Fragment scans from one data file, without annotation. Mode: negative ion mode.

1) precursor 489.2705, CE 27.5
59.0124|259
61.9869|56
71.0124|119
85.0280|52
89.0229|65
101.0230|109
113.0230|41
157.0859|214
309.2070|43
489.2708|999

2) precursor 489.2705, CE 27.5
135.0440|237
179.0341|152
237.0555|189
253.0503|98
265.0508|143
281.0456|355
309.0405|999
310.0471|223
311.0559|125
489.2709|430

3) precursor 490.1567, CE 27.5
59.0124|162
61.9869|691
72.9917|329
151.0753|274
179.0704|519
257.0089|144
291.1604|336
335.1500|351
353.1606|440
427.1609|999

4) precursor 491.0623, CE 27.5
59.0124|414
71.0125|140
109.0281|196
135.0441|344
242.0221|406
243.0299|142
267.0664|145
347.1716|183
403.0825|999
431.2299|280

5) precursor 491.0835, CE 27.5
69.0331|363
95.0124|588
113.0230|186
123.0074|891
125.0232|257
141.0181|499
153.0180|114
166.9975|231
185.0083|999
305.0663|242

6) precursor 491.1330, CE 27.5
69.0333|46
72.9917|182
97.0281|76
113.0231|536
125.0232|472
141.0180|45
261.1497|40
367.1400|999
395.1346|108
423.1301|400

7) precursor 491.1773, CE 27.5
59.0124|408
71.0124|431
89.0230|655
99.0074|100
125.0232|340
137.0596|325
149.0444|115
233.0662|263
293.0880|999
431.1557|132

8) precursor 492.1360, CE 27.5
108.0203|63
138.0185|999

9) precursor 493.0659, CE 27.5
79.9559|147
95.9508|206
96.9587|999
123.0074|99
152.0103|142
167.0341|182
179.0339|109
305.0668|180
313.0719|111
313.1088|180

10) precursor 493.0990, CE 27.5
71.0125|151
87.0072|238
115.0023|490
125.0232|285
137.0231|198
175.0239|999
177.0184|144
231.0660|154
317.0664|301
375.0725|235

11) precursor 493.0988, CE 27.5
72.9917|217
93.0332|93
107.0490|73
135.0440|86
165.0547|492
173.0446|136
179.0341|218
193.0501|104
209.0811|81
255.0510|999

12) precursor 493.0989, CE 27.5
72.9917|206
107.0489|71
149.0595|49
165.0547|474
179.0340|145
193.0499|111
255.0510|999
286.0850|74
301.1083|168
331.1192|57

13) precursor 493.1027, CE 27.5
57.0331|258
59.0124|171
96.9587|316
99.0437|308
101.0230|110
125.0233|30
161.0445|144
349.0600|181
431.1019|53
493.1025|999

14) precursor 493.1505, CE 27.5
109.0281|75
153.0183|68
227.0345|72
256.0374|75
331.1918|96
403.0818|62
417.0980|72
449.1234|72
463.1418|66
493.1506|999

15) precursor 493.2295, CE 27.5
59.0124|762
71.0124|399
89.0230|472
101.0230|285
115.0387|675
119.0337|221
209.1541|197
253.1444|283
271.1552|406
433.2078|999

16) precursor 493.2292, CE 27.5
59.0124|848
71.0124|434
89.0230|483
101.0231|303
113.0231|188
115.0388|575
119.0338|185
253.1445|221
271.1554|278
433.2073|999

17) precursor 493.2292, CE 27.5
59.0124|999
71.0124|500
89.0230|686
101.0231|336
115.0388|575
119.0337|310
123.0802|299
253.1445|455
330.0382|303
433.2079|992

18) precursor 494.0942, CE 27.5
61.9869|999
227.0346|79
255.0299|104
284.0328|127
285.0406|117
431.0986|224

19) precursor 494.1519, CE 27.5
61.9869|999

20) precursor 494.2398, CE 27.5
61.9869|999
145.0284|42
431.2443|80

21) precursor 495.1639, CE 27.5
59.0124|133
65.9970|45
81.0331|227
95.0124|62
107.0124|107
123.0075|124
125.0232|305
151.0026|999
233.0067|183
413.1611|236

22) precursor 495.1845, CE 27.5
99.9244|268
115.9194|99
116.9273|999
219.9830|72
232.9552|64
245.9628|134
264.9454|58
477.1743|244
491.1555|56
495.1854|409

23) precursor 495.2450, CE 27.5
59.0124|999
71.0124|292
73.0281|147
89.0230|423
101.0231|499
103.0387|137
119.0337|182
163.0602|508
205.0710|195
435.2238|551

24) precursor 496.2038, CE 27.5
61.9869|999

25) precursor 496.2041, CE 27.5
61.9869|999

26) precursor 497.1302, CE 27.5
85.0280|80
191.0554|999

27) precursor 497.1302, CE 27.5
85.0280|74
151.0025|45
191.0554|999

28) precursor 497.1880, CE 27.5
57.0332|699
59.0124|999
71.0124|228
99.0437|710
101.0229|443
125.0231|447
221.1026|800
353.1455|926
395.1567|212
497.1855|372

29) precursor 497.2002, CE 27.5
99.9244|274
115.9196|84
116.9272|999
218.9754|52
219.9828|82
232.9545|60
245.9622|151
264.9445|60
479.1897|182
497.2008|546

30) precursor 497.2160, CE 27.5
60.9917|125
88.9866|999
89.0230|426
96.9586|71
125.0229|81
151.0027|90
152.0102|105
178.9974|139
317.0304|188
497.2161|644

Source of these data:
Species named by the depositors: Ginkgo biloba
Acquired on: Q Exactive
Project: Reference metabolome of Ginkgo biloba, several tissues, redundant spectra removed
